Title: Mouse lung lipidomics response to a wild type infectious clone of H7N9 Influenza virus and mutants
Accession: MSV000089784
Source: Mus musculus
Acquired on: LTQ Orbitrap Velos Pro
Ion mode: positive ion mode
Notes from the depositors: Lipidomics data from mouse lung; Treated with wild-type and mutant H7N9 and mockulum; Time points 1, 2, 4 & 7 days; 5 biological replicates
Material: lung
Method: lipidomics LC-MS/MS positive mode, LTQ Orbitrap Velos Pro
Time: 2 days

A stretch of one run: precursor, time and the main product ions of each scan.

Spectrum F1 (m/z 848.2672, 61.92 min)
184.022 | 3
205.121 | 1
206.988 | 9
221.179 | 1
223.013 | 1
237.027 | 100
237.783 | 2
266.998 | 2
281.001 | 5
311.072 | 12
340.979 | 3
355.024 | 11
371.086 | 10
385.118 | 5
429.133 | 8
445.133 | 5
459.164 | 5
503.102 | 3
519.225 | 2
533.130 | 4
607.266 | 2
667.231 | 2
681.371 | 1
706.594 | 4
707.650 | 5
741.201 | 3
787.697 | 2
788.620 | 16
789.618 | 6
804.611 | 3
805.775 | 4
816.253 | 2
829.413 | 8
830.700 | 2

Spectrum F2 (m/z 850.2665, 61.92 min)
124.999 | 2
149.044 | 1
163.059 | 2
184.072 | 59
185.076 | 2
223.062 | 4
225.042 | 2
237.078 | 100
238.079 | 22
239.075 | 21
281.050 | 2
299.061 | 2
301.064 | 1
311.097 | 5
312.100 | 2
313.095 | 1
551.625 | 1

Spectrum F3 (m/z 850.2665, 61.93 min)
184.037 | 18
207.093 | 12
209.079 | 3
237.086 | 100
238.091 | 29
239.050 | 25
281.119 | 4
311.095 | 10
312.090 | 4
313.129 | 5
341.093 | 3
355.109 | 7
356.136 | 5
357.141 | 5
371.076 | 7
373.116 | 5
385.193 | 5
387.156 | 3
429.112 | 7
430.183 | 4
431.067 | 7
445.203 | 4
447.272 | 4
505.257 | 3
683.442 | 3
708.696 | 5
709.700 | 55
743.244 | 7
790.693 | 11
791.691 | 10
806.701 | 7
815.141 | 3
818.322 | 3
831.181 | 8
831.925 | 4
832.677 | 5

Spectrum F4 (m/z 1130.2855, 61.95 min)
250.905 | 17
251.947 | 4
266.934 | 28
267.926 | 7
268.980 | 4
281.021 | 37
282.072 | 16
296.865 | 4
325.062 | 26
326.047 | 9
326.956 | 4
328.119 | 5
340.991 | 64
342.014 | 24
355.004 | 100
356.025 | 51
359.017 | 5
371.016 | 96
372.119 | 46
373.129 | 5
415.153 | 7
429.143 | 61
430.085 | 38
445.120 | 85
446.171 | 47
503.090 | 17
504.259 | 7
505.181 | 4
519.192 | 25
520.176 | 15
594.305 | 4
1009.927 | 4
1070.620 | 4
1072.826 | 3
1112.954 | 5
1113.824 | 10

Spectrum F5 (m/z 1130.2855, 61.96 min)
248.981 | 2
250.917 | 13
265.004 | 3
266.921 | 30
268.950 | 4
280.993 | 31
285.018 | 2
296.992 | 3
324.917 | 23
327.008 | 6
340.947 | 50
341.862 | 3
355.025 | 100
355.696 | 5
356.947 | 2
359.083 | 3
371.047 | 98
372.057 | 4
415.081 | 4
429.063 | 74
430.188 | 4
431.268 | 2
445.121 | 86
447.123 | 3
501.802 | 2
503.129 | 19
505.193 | 3
519.114 | 18
563.099 | 2
577.175 | 3
593.185 | 4
809.815 | 2
810.686 | 2
835.657 | 2
1095.226 | 2
1112.022 | 6

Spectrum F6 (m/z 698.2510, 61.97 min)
146.982 | 3
147.065 | 4
149.044 | 68
167.055 | 16
207.031 | 7
209.011 | 6
221.083 | 100
225.042 | 85
227.021 | 4
239.094 | 51
281.050 | 37
285.009 | 3
295.102 | 30
299.060 | 50
311.293 | 16
312.296 | 14
313.113 | 5
313.298 | 1
341.015 | 2
355.068 | 8
359.028 | 2
369.120 | 13
415.034 | 2

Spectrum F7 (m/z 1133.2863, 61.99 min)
250.988 | 16
267.114 | 33
268.018 | 11
268.907 | 13
281.016 | 47
282.040 | 23
324.862 | 17
325.939 | 14
327.090 | 17
340.964 | 39
342.053 | 35
343.009 | 33
343.951 | 11
355.077 | 100
356.023 | 71
357.031 | 72
358.059 | 23
371.116 | 82
372.074 | 90
373.082 | 50
374.112 | 18
429.083 | 56
430.062 | 58
431.169 | 37
432.181 | 10
445.149 | 66
446.164 | 53
447.156 | 53
448.229 | 25
503.132 | 11
504.208 | 12
506.143 | 14
520.156 | 14
521.305 | 15
522.197 | 10
1115.181 | 12

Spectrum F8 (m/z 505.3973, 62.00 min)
235.116 | 6
253.206 | 5
281.055 | 38
282.093 | 20
283.042 | 52
283.936 | 5
301.028 | 5
305.358 | 6
309.211 | 6
341.204 | 4
342.089 | 5
343.147 | 7
361.307 | 6
373.313 | 5
400.812 | 5
402.163 | 5
405.315 | 6
415.481 | 6
417.078 | 38
417.841 | 5
429.381 | 5
431.384 | 7
442.423 | 5
445.478 | 19
447.412 | 11
455.522 | 5
459.516 | 9
460.455 | 33
463.400 | 6
469.512 | 15
470.395 | 6
486.586 | 11
487.466 | 100
488.378 | 18
489.099 | 20
497.072 | 10

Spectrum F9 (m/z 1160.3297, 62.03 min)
248.942 | 2
250.896 | 6
265.023 | 2
266.986 | 9
268.015 | 2
281.055 | 17
325.068 | 9
340.971 | 27
342.991 | 2
355.044 | 69
355.970 | 4
369.240 | 2
371.133 | 8
371.987 | 2
415.155 | 2
429.044 | 74
430.144 | 2
445.155 | 9
447.230 | 2
503.139 | 27
519.138 | 4
563.183 | 2
577.194 | 4
651.157 | 2
808.229 | 1
873.155 | 2
889.451 | 2
998.911 | 3
1020.598 | 1
1095.310 | 6
1110.330 | 19
1111.282 | 100
1124.212 | 2
1125.387 | 40
1142.265 | 3
1143.061 | 2

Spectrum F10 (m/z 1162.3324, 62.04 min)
267.078 | 3
268.088 | 4
281.056 | 14
282.120 | 6
283.015 | 7
325.040 | 3
341.013 | 12
342.067 | 10
342.997 | 7
355.088 | 50
356.056 | 20
357.132 | 10
371.175 | 4
372.207 | 2
373.144 | 3
417.124 | 3
429.119 | 46
430.108 | 18
431.138 | 24
445.168 | 6
446.166 | 5
447.307 | 4
503.169 | 14
504.149 | 9
505.110 | 8
577.305 | 4
651.144 | 3
652.322 | 2
653.237 | 2
837.872 | 4
1097.342 | 9
1111.751 | 9
1112.674 | 30
1113.340 | 100
1126.710 | 8
1127.376 | 50

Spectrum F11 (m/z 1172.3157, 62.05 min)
355.143 | 32
360.143 | 21
400.805 | 27
415.116 | 23
454.276 | 41
475.036 | 32
497.296 | 24
546.200 | 54
563.117 | 24
752.516 | 35
758.673 | 37
773.586 | 25
783.941 | 56
833.987 | 28
835.494 | 25
837.840 | 25
838.713 | 26
850.088 | 28
934.121 | 41
946.515 | 41
1002.060 | 87
1004.631 | 22
1008.320 | 49
1011.033 | 21
1038.116 | 26
1048.165 | 26
1063.879 | 53
1077.895 | 40
1087.572 | 47
1088.281 | 67
1101.142 | 52
1113.538 | 100
1128.939 | 28
1136.352 | 24
1155.362 | 62
1156.045 | 40

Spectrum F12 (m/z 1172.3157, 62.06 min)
311.111 | 39
354.965 | 68
399.217 | 32
401.026 | 34
503.432 | 38
547.499 | 58
565.731 | 30
589.810 | 35
638.268 | 32
711.055 | 40
713.344 | 37
727.205 | 30
751.631 | 52
768.801 | 29
788.601 | 31
795.806 | 32
811.789 | 44
835.698 | 95
836.845 | 80
837.643 | 51
848.171 | 42
905.321 | 34
912.196 | 40
947.408 | 100
951.451 | 47
962.906 | 37
1041.976 | 49
1100.204 | 41
1109.139 | 49
1117.216 | 53
1122.996 | 44
1143.835 | 64
1145.313 | 37
1154.302 | 55
1154.992 | 54
1156.079 | 46

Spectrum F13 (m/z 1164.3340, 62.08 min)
267.034 | 5
269.032 | 3
281.051 | 7
283.127 | 10
312.134 | 3
327.063 | 2
341.168 | 5
342.040 | 3
343.099 | 6
345.068 | 2
355.074 | 15
356.094 | 15
357.050 | 20
358.074 | 7
374.040 | 3
429.119 | 22
430.071 | 22
431.143 | 30
432.222 | 9
433.195 | 4
445.306 | 3
446.187 | 4
447.266 | 3
503.181 | 6
504.302 | 5
505.174 | 11
506.214 | 6
521.317 | 3
579.528 | 4
652.367 | 2
1099.288 | 2
1113.737 | 6
1114.719 | 24
1115.420 | 100
1128.099 | 2
1129.329 | 33

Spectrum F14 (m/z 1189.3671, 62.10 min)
250.954 | 20
265.136 | 8
266.984 | 9
281.066 | 49
282.069 | 15
283.158 | 8
324.989 | 21
325.737 | 8
341.070 | 61
342.095 | 33
342.990 | 10
355.054 | 100
356.075 | 62
357.226 | 33
371.207 | 16
372.190 | 10
415.166 | 9
429.170 | 48
430.136 | 61
431.055 | 71
444.535 | 8
446.238 | 6
503.244 | 42
504.202 | 12
505.233 | 48
519.210 | 6
521.076 | 9
578.217 | 6
651.043 | 12
652.224 | 6
653.047 | 10
1097.378 | 9
1112.228 | 32
1113.401 | 88
1126.777 | 17
1127.438 | 86

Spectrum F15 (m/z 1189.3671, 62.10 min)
265.037 | 7
267.083 | 7
268.120 | 3
281.133 | 26
282.035 | 8
285.026 | 7
325.000 | 2
326.108 | 5
341.134 | 29
342.125 | 13
355.071 | 88
356.051 | 37
358.878 | 2
371.173 | 17
372.115 | 9
415.079 | 4
429.093 | 100
430.189 | 55
445.177 | 16
446.155 | 5
503.199 | 47
504.200 | 25
519.191 | 3
520.186 | 4
547.824 | 3
577.161 | 2
625.122 | 2
651.293 | 2
652.217 | 4
890.236 | 2
1096.220 | 4
1111.758 | 17
1112.428 | 26
1125.352 | 5
1126.401 | 30
1159.641 | 3

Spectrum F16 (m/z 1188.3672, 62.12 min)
249.090 | 3
250.937 | 7
265.149 | 5
266.974 | 11
280.987 | 34
295.069 | 5
325.056 | 6
326.933 | 5
340.984 | 43
355.007 | 92
355.857 | 3
369.084 | 3
371.180 | 13
415.056 | 2
429.089 | 100
445.133 | 16
445.821 | 2
502.488 | 2
503.170 | 44
503.802 | 2
519.214 | 5
577.067 | 9
651.096 | 8
764.860 | 2
872.780 | 2
888.726 | 2
903.309 | 3
1093.538 | 3
1095.419 | 3
1110.582 | 12
1111.402 | 41
1125.365 | 27
1128.027 | 2
1153.104 | 3
1170.218 | 2
1171.091 | 2

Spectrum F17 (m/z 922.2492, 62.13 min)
205.033 | 2
206.968 | 6
237.028 | 100
237.913 | 2
267.047 | 3
281.056 | 4
311.061 | 12
324.960 | 1
341.014 | 8
355.047 | 12
371.042 | 10
385.142 | 6
429.056 | 9
445.178 | 9
459.163 | 5
503.109 | 5
519.168 | 3
533.276 | 5
607.184 | 5
890.356 | 2

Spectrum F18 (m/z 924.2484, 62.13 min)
91.902 | 4
97.951 | 4
106.021 | 3
164.207 | 4
223.064 | 4
237.078 | 100
238.078 | 18
239.074 | 18
311.097 | 5
339.365 | 3
384.373 | 4
387.702 | 4
399.814 | 3
411.993 | 4
503.378 | 4
525.427 | 4
673.643 | 4
737.114 | 4
847.881 | 4

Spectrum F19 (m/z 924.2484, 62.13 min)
204.960 | 3
207.047 | 12
237.010 | 100
238.018 | 40
239.048 | 26
239.804 | 3
311.115 | 13
312.067 | 5
313.044 | 8
341.118 | 4
341.990 | 5
355.130 | 9
356.238 | 4
357.090 | 5
371.076 | 11
373.102 | 3
385.107 | 5
386.109 | 4
387.145 | 4
429.123 | 7
430.173 | 7
431.071 | 15
445.107 | 4
446.258 | 3
447.228 | 5
459.238 | 5
461.297 | 3
503.232 | 3
505.203 | 7
519.499 | 3
520.239 | 3
534.196 | 3
535.215 | 5
607.281 | 4
609.179 | 5
892.210 | 5

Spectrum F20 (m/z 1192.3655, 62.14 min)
267.152 | 14
281.066 | 15
282.076 | 17
324.927 | 12
325.987 | 15
327.083 | 14
341.091 | 40
342.050 | 19
342.988 | 25
355.108 | 65
356.042 | 55
357.139 | 45
358.053 | 18
371.077 | 33
372.148 | 17
417.264 | 13
429.031 | 68
430.102 | 76
431.174 | 100
432.193 | 48
446.087 | 18
447.177 | 34
448.369 | 15
458.224 | 17
502.948 | 22
504.191 | 12
505.256 | 51
506.347 | 20
507.138 | 12
580.201 | 23
597.009 | 12
909.851 | 12
1114.399 | 16
1115.322 | 75
1129.361 | 74
1157.099 | 35

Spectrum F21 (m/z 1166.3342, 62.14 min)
106.850 | 82
171.797 | 69
194.162 | 76
416.351 | 75
432.868 | 82
457.776 | 74
635.501 | 75
703.315 | 76
721.651 | 92
791.513 | 100
987.208 | 97

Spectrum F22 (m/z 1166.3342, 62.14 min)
281.285 | 4
282.221 | 9
283.115 | 6
326.067 | 4
344.077 | 5
345.193 | 10
346.109 | 5
355.144 | 11
356.105 | 8
357.055 | 23
358.140 | 17
359.297 | 12
429.236 | 6
430.201 | 16
431.135 | 16
432.113 | 16
433.154 | 13
434.213 | 20
435.130 | 5
448.190 | 5
505.283 | 13
506.200 | 4
507.169 | 11
519.172 | 4
654.051 | 4
655.186 | 4
758.780 | 4
870.913 | 5
877.312 | 8
909.460 | 4
1101.377 | 4
1115.502 | 13
1116.686 | 28
1117.427 | 100
1131.467 | 33
1148.867 | 4

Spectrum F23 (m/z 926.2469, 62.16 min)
191.042 | 5
207.106 | 15
223.086 | 6
237.144 | 100
238.070 | 49
239.073 | 61
240.122 | 11
241.127 | 6
281.077 | 6
282.289 | 6
283.111 | 7
311.227 | 11
312.141 | 9
313.154 | 10
341.044 | 6
342.152 | 7
355.172 | 5
357.164 | 9
357.984 | 5
371.176 | 6
373.212 | 6
387.142 | 6
429.136 | 8
431.068 | 7
432.093 | 9
447.158 | 10
448.256 | 4
460.184 | 4
461.227 | 4
505.446 | 5
535.197 | 5
609.308 | 7
610.239 | 5
866.763 | 8
894.288 | 5
907.977 | 6

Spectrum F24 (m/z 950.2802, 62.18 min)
237.117 | 28
371.192 | 28
389.143 | 37
492.440 | 23
573.340 | 25
576.614 | 33
589.769 | 27
623.743 | 28
631.145 | 23
640.680 | 30
646.620 | 23
671.234 | 37
696.323 | 28
722.669 | 23
728.375 | 31
738.708 | 41
741.444 | 26
765.591 | 84
785.341 | 26
810.784 | 100
830.641 | 22
836.194 | 58
839.794 | 36
863.722 | 30
868.820 | 31
872.386 | 26
873.284 | 62
875.849 | 30
887.162 | 27
890.681 | 36
891.980 | 52
904.235 | 24
911.747 | 24
931.746 | 48
932.716 | 66
933.559 | 33

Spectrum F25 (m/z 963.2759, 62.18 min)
267.210 | 8
356.346 | 9
393.735 | 7
409.479 | 8
410.338 | 8
503.468 | 8
515.349 | 8
517.686 | 9
530.654 | 8
573.526 | 7
649.632 | 9
652.189 | 9
681.388 | 17
689.532 | 12
711.229 | 19
713.266 | 9
715.732 | 11
716.792 | 12
725.338 | 7
732.426 | 8
756.069 | 8
780.880 | 11
809.789 | 14
811.635 | 13
844.911 | 15
857.874 | 8
862.558 | 11
881.574 | 7
884.941 | 7
901.067 | 21
902.654 | 25
926.831 | 12
928.028 | 15
932.114 | 8
946.001 | 100
954.379 | 15

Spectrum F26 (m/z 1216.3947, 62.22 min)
376.335 | 61
401.095 | 22
464.463 | 34
476.087 | 13
495.533 | 51
563.239 | 30
564.551 | 11
589.390 | 35
756.699 | 35
779.474 | 14
810.959 | 59
832.552 | 33
834.753 | 40
847.343 | 54
876.616 | 33
884.042 | 71
917.177 | 26
924.713 | 16
931.874 | 64
966.521 | 20
968.002 | 16
976.441 | 28
1030.118 | 14
1090.633 | 33
1097.157 | 31
1114.418 | 40
1131.836 | 30
1155.966 | 89
1157.263 | 44
1184.524 | 13
1198.133 | 69
1198.891 | 100

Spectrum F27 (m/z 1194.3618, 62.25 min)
269.988 | 14
281.155 | 19
282.078 | 21
284.099 | 12
285.001 | 12
341.034 | 33
342.048 | 16
343.064 | 16
344.057 | 10
355.061 | 46
356.110 | 31
357.073 | 60
358.059 | 80
359.052 | 26
372.082 | 11
373.107 | 25
416.092 | 12
429.248 | 73
430.167 | 59
431.135 | 68
432.100 | 37
433.180 | 42
445.208 | 11
447.311 | 17
448.167 | 17
449.312 | 18
505.137 | 33
506.085 | 27
581.199 | 21
582.785 | 13
1101.110 | 13
1115.998 | 24
1117.346 | 100
1130.095 | 12
1131.302 | 43
1162.099 | 12

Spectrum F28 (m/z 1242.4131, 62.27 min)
281.149 | 11
490.999 | 17
548.975 | 14
564.034 | 11
599.616 | 12
614.475 | 23
683.102 | 6
757.638 | 17
758.583 | 15
776.760 | 9
780.304 | 9
789.815 | 16
806.292 | 40
810.323 | 24
830.598 | 31
835.917 | 33
836.636 | 30
874.929 | 14
892.675 | 34
997.744 | 23
998.518 | 27
1054.904 | 31
1098.254 | 9
1130.049 | 43
1147.456 | 14
1182.018 | 9
1184.116 | 14
1194.644 | 14
1198.224 | 12
1205.903 | 18
1210.973 | 42
1224.196 | 100

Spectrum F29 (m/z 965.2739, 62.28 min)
307.378 | 13
372.327 | 17
402.431 | 11
416.438 | 9
441.241 | 11
478.023 | 12
489.074 | 7
493.467 | 14
517.353 | 13
534.566 | 16
535.212 | 9
555.823 | 17
566.593 | 8
643.908 | 15
663.347 | 11
676.770 | 14
693.885 | 6
716.199 | 6
783.618 | 11
803.782 | 8
816.262 | 15
839.618 | 8
845.676 | 14
861.027 | 13
861.911 | 12
871.940 | 11
877.811 | 19
880.531 | 9
901.868 | 27
910.116 | 15
918.695 | 9
925.302 | 24
933.393 | 35
946.922 | 79
947.929 | 100
948.765 | 13

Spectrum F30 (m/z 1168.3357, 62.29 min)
91.123 | 64
100.074 | 57
124.844 | 60
129.922 | 100
185.840 | 58
216.119 | 57
278.751 | 61
371.848 | 49
371.863 | 49
445.708 | 61
510.602 | 65
657.614 | 63
706.692 | 68
715.859 | 62
842.057 | 59
952.231 | 80

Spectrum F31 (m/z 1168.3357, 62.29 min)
1118.807 | 46
1119.454 | 100
1133.367 | 39

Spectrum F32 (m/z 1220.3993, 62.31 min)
281.144 | 16
282.114 | 18
341.023 | 19
355.957 | 17
533.355 | 24
587.526 | 32
623.156 | 51
636.894 | 28
652.270 | 39
711.282 | 40
774.860 | 29
809.714 | 46
833.170 | 36
835.785 | 31
838.887 | 22
896.899 | 18
905.309 | 65
906.473 | 33
914.888 | 23
918.302 | 36
963.265 | 23
978.186 | 37
1029.858 | 33
1043.681 | 21
1088.981 | 42
1091.151 | 38
1096.084 | 26
1135.461 | 16
1138.667 | 36
1157.492 | 45
1158.842 | 61
1160.138 | 77
1160.916 | 32
1185.450 | 40
1202.353 | 100
1203.731 | 45

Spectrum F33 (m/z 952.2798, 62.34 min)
222.972 | 3
237.018 | 17
267.049 | 1
281.113 | 4
311.176 | 4
322.964 | 2
340.932 | 2
355.125 | 4
385.177 | 5
429.106 | 6
445.270 | 2
459.154 | 4
476.107 | 2
533.143 | 2
607.193 | 2
669.278 | 2
681.266 | 4
714.524 | 2
742.406 | 1
748.026 | 5
769.756 | 13
786.945 | 2
792.802 | 2
812.662 | 2
833.769 | 2
869.629 | 1
875.461 | 4
889.634 | 2
892.343 | 5
893.824 | 66
894.704 | 3
901.994 | 3
903.268 | 100
915.283 | 2
915.982 | 2
934.321 | 6

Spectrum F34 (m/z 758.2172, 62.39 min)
125.000 | 1
146.981 | 10
147.065 | 1
149.044 | 17
167.055 | 3
184.072 | 100
221.083 | 12
225.042 | 8
239.094 | 7
281.050 | 25
285.009 | 2
294.314 | 2
295.102 | 2
299.060 | 35
326.965 | 1
339.288 | 18
341.016 | 14
344.975 | 3
355.068 | 18
359.027 | 21
364.260 | 4
367.319 | 47
369.335 | 8
390.275 | 2
392.290 | 8
395.350 | 25
415.035 | 20
420.323 | 3
429.087 | 11
475.001 | 2
503.105 | 6
552.505 | 3
574.486 | 7
575.492 | 2
698.478 | 5
740.592 | 2

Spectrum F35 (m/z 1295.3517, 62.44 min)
429.661 | 20
489.182 | 15
505.137 | 18
525.444 | 15
639.102 | 14
645.471 | 19
670.511 | 25
697.771 | 13
833.205 | 15
835.643 | 90
836.882 | 18
934.883 | 15
938.830 | 19
1003.887 | 13
1014.389 | 20
1033.472 | 19
1069.147 | 15
1075.490 | 20
1076.096 | 31
1092.246 | 22
1147.974 | 16
1159.269 | 19
1166.061 | 19
1179.067 | 13
1206.145 | 21
1210.741 | 18
1219.276 | 38
1223.905 | 21
1236.092 | 14
1238.173 | 26
1239.422 | 17
1246.431 | 19
1261.685 | 19
1266.422 | 17
1278.025 | 44
1279.199 | 100

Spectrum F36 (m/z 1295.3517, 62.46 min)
338.050 | 29
355.969 | 55
366.321 | 55
372.105 | 42
437.166 | 38
540.078 | 37
563.298 | 50
596.046 | 54
645.115 | 65
698.429 | 49
715.381 | 58
756.699 | 38
825.679 | 73
832.348 | 36
834.674 | 49
836.760 | 65
837.932 | 28
862.153 | 44
981.713 | 33
982.749 | 30
1005.311 | 34
1006.115 | 43
1010.300 | 54
1033.152 | 29
1043.097 | 47
1091.782 | 39
1135.948 | 45
1159.864 | 75
1175.282 | 56
1193.020 | 40
1235.047 | 72
1235.835 | 100
1239.164 | 92
1260.449 | 52
1276.871 | 73
1277.906 | 100

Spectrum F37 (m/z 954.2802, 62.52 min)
207.034 | 3
237.018 | 12
238.020 | 5
311.121 | 4
341.142 | 3
429.253 | 5
504.277 | 2
608.979 | 3
625.785 | 2
672.187 | 4
683.398 | 3
699.430 | 2
770.812 | 19
771.806 | 3
772.890 | 3
777.835 | 4
788.621 | 2
808.681 | 5
810.746 | 3
835.787 | 33
850.796 | 3
865.965 | 2
867.091 | 3
869.616 | 7
891.759 | 9
893.889 | 20
894.745 | 100
895.773 | 25
897.119 | 3
904.152 | 5
905.259 | 85
906.166 | 2
911.150 | 4
921.473 | 6
935.902 | 13
936.930 | 20

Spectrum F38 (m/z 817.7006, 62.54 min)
183.945 | 100
184.941 | 19
185.963 | 6
533.478 | 1
676.618 | 1
756.482 | 1
757.670 | 4
758.698 | 4
773.680 | 1
798.788 | 8
799.782 | 11
800.732 | 1

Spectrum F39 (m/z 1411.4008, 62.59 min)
477.111 | 100
851.132 | 49
865.744 | 42
1254.081 | 74
1264.125 | 33
1393.999 | 33

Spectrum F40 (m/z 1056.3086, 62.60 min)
250.946 | 14
267.014 | 27
268.001 | 9
281.079 | 34
282.041 | 16
324.980 | 10
327.112 | 8
341.014 | 50
341.977 | 32
355.018 | 100
356.054 | 34
356.934 | 5
359.671 | 4
371.033 | 86
372.064 | 48
415.038 | 7
416.100 | 7
429.045 | 48
430.150 | 65
431.209 | 5
445.060 | 76
446.076 | 65
503.136 | 26
504.167 | 12
519.199 | 18
520.202 | 21
579.309 | 4
747.577 | 5
815.893 | 4
833.909 | 4
866.013 | 4
997.766 | 4
1011.807 | 5
1038.990 | 16
1039.921 | 7
1040.740 | 5
